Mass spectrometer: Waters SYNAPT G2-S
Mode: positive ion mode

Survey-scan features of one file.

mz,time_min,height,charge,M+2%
570.432,23.64,3.7e2,-,-
448.028,23.64,3.6e2,-,-
658.479,23.65,4.1e2,-,-
892.494,23.65,3.9e2,1,-
368.406,23.71,4.7e2,-,-
760.180,23.71,5.6e2,-,-
804.567,23.71,4.3e2,-,-
499.032,23.72,5.6e2,-,-
848.590,23.72,3.5e2,-,-
716.523,23.72,7.3e2,-,-
768.217,23.72,3.6e2,-,-
759.191,23.74,4.5e2,-,-
332.969,23.74,3.7e2,-,-
832.197,23.74,4.9e2,1,-
804.572,23.74,4.0e2,-,-
230.236,23.74,3.9e2,-,-
760.529,23.74,3.9e2,-,-
717.520,23.75,6.0e2,-,-
802.582,23.75,4.3e2,-,-
936.520,23.75,4.3e2,-,-
873.225,23.75,4.3e2,-,-
760.540,23.75,6.8e2,-,-
446.031,23.75,4.2e2,-,-
710.177,23.77,6.2e2,-,-
716.508,23.77,7.2e2,-,-
714.538,23.77,4.5e2,1,-
301.272,23.77,3.8e2,-,-
610.152,23.77,4.1e2,-,-
497.032,23.78,3.8e2,-,-
730.535,23.78,3.5e2,-,-
760.177,23.78,5.7e2,-,-
744.549,23.79,6.5e2,-,-
649.395,23.80,4.8e2,-,-
832.194,23.81,5.6e2,-,-
758.559,23.81,5.4e2,-,-
759.174,23.81,3.8e2,-,-
332.945,23.81,4.3e2,-,-
673.489,23.81,4.8e2,-,-
402.385,23.82,4.2e2,-,-
759.183,23.83,7.1e2,-,-
1024.567,23.83,4.1e2,-,-
710.172,23.85,7.1e2,-,-
834.196,23.85,6.2e2,-,-
758.176,23.85,6.0e2,-,-
730.528,23.85,3.7e2,-,-
874.223,23.88,6.6e2,-,-
452.369,23.88,5.0e2,-,-
657.498,23.91,4.5e2,-,-
561.349,23.93,4.1e2,-,-
435.346,23.93,5.7e2,-,-
368.410,23.93,3.6e2,-,-
326.360,23.93,3.9e2,-,-
687.161,23.94,3.9e2,-,-
497.369,23.95,4.1e2,-,-
752.201,23.95,6.5e2,-,-
875.220,23.95,4.0e2,-,-
391.322,23.97,6.2e2,-,-
335.327,23.97,3.9e2,-,-
388.375,23.97,6.8e2,-,-
612.473,23.97,6.4e2,-,-
452.372,23.97,5.2e2,-,-
892.501,23.97,4.4e2,-,-
834.190,23.97,3.8e2,-,-
497.400,23.97,4.4e2,-,-
499.032,23.98,5.5e2,-,-
867.537,23.98,5.4e2,-,-
701.522,23.98,5.0e2,-,-
657.503,23.98,4.1e2,-,-
834.197,23.99,3.7e2,-,-
832.199,24.00,4.6e2,-,-
760.539,24.00,4.0e2,-,-
760.184,24.01,5.5e2,-,-
301.269,24.01,3.6e2,-,-
335.323,24.01,5.7e2,-,-
479.370,24.01,4.8e2,-,-
833.198,24.01,4.1e2,-,-
714.540,24.02,4.1e2,-,-
402.390,24.02,4.1e2,-,-
1024.568,24.02,3.8e2,-,-
452.376,24.03,4.9e2,-,-
980.543,24.03,3.5e2,-,-
657.496,24.05,6.0e2,-,-
874.215,24.05,3.9e2,-,-
936.521,24.05,5.5e2,-,-
371.083,24.05,5.0e2,-,-
758.566,24.06,4.3e2,-,-
751.185,24.07,4.8e2,-,-
501.030,24.07,4.2e2,-,-
672.496,24.09,6.5e2,1,-
874.221,24.09,6.2e2,-,-
906.213,24.10,3.8e2,-,-
873.224,24.10,5.5e2,-,-
657.504,24.10,4.6e2,-,-
744.542,24.11,3.8e2,-,-
717.516,24.11,3.6e2,-,-
947.236,24.15,5.3e2,-,-
949.232,24.15,3.8e2,-,-
832.198,24.16,5.6e2,-,-
195.113,24.16,3.7e2,-,-
980.541,24.18,5.1e2,1,-
875.215,24.19,3.6e2,-,-
460.456,24.21,5.6e2,-,-
391.322,24.21,4.4e2,-,-
670.511,24.21,4.0e2,-,-
629.476,24.21,4.0e2,-,-
515.513,24.21,6.1e2,-,-
687.168,24.21,5.1e2,-,-
362.351,24.21,5.3e2,-,-
875.222,24.21,4.3e2,-,-
435.346,24.21,3.9e2,-,-
327.365,24.22,6.5e2,-,-
833.203,24.22,4.7e2,-,-
670.517,24.22,4.3e2,-,-
444.036,24.22,4.3e2,-,-
585.444,24.22,3.6e2,-,-
834.197,24.22,4.9e2,-,-
501.030,24.23,4.0e2,-,-
710.174,24.24,4.0e2,-,-
497.037,24.24,3.8e2,-,-
751.197,24.26,6.5e2,-,-
230.237,24.26,4.4e2,-,-
388.375,24.27,5.3e2,-,-
496.396,24.27,7.2e2,1,-
714.534,24.27,5.4e2,-,-
874.225,24.28,5.5e2,-,-
760.188,24.28,5.4e2,-,-
716.518,24.28,5.3e2,1,-
368.407,24.28,4.7e2,-,-
672.495,24.28,6.2e2,-,-
873.222,24.28,5.0e2,-,-
758.561,24.29,3.7e2,-,-
759.190,24.29,5.7e2,-,-
629.471,24.30,4.5e2,-,-
906.212,24.30,4.4e2,-,-
761.180,24.30,4.1e2,-,-
687.175,24.32,3.7e2,-,-
832.202,24.32,3.9e2,-,-
452.375,24.32,3.6e2,-,-
947.237,24.32,5.9e2,-,-
610.153,24.33,4.8e2,-,-
388.375,24.33,3.8e2,-,-
873.230,24.33,3.7e2,-,-
714.542,24.33,3.5e2,-,-
847.614,24.40,6.7e2,-,-
115.952,24.40,3.8e2,-,-
448.029,24.41,5.2e2,-,-
875.225,24.41,3.8e2,-,-
540.422,24.42,5.3e2,-,-
758.176,24.43,7.5e2,-,-
686.171,24.43,5.7e2,-,-
672.494,24.45,3.6e2,-,-
716.519,24.46,3.9e2,-,-
713.029,24.47,3.7e2,-,-
846.618,24.48,6.0e2,-,-
448.027,24.49,4.0e2,-,-
847.611,24.49,3.7e2,-,-
214.243,24.51,4.7e2,-,-
497.030,24.51,4.3e2,-,-
672.489,24.52,3.8e2,-,-
444.029,24.53,3.6e2,-,-
846.615,24.56,3.9e2,-,-
607.030,24.63,4.6e2,-,-
150.106,24.64,4.0e2,-,-
503.022,24.64,3.7e2,-,-
660.030,24.66,3.8e2,-,-
605.033,24.66,6.0e2,-,-
711.030,24.68,4.7e2,1,-
715.026,24.71,5.3e2,-,-
605.028,24.72,4.7e2,-,-
393.030,24.72,5.4e2,-,-
712.028,24.74,4.0e2,-,-
715.031,24.74,4.6e2,-,-
552.036,24.75,5.0e2,-,-
495.037,24.75,4.3e2,-,-
658.035,24.75,4.5e2,-,-
1196.023,24.75,5.2e2,-,-
1188.040,24.79,6.7e2,-,-
338.034,24.79,6.2e2,-,-
336.036,24.83,3.6e2,-,-
552.036,24.83,4.0e2,-,-
717.021,24.84,4.4e2,-,-
391.034,24.84,6.4e2,-,-
550.034,24.84,4.4e2,-,-
660.030,24.85,5.4e2,-,-
150.105,24.88,5.7e2,-,-
450.025,24.88,6.1e2,-,-
1196.022,24.89,4.3e2,-,-
713.029,24.90,7.5e2,-,-
656.036,24.90,3.5e2,-,-
660.034,24.91,4.4e2,-,-
554.027,24.92,6.2e2,-,-
608.030,24.92,4.5e2,-,-
552.032,24.92,6.0e2,-,-
658.038,24.94,5.1e2,-,-
556.025,24.96,4.3e2,-,-
714.033,24.96,5.1e2,-,-
606.037,24.98,3.7e2,-,-
1196.025,24.98,3.9e2,-,-
715.034,24.99,7.4e2,-,-
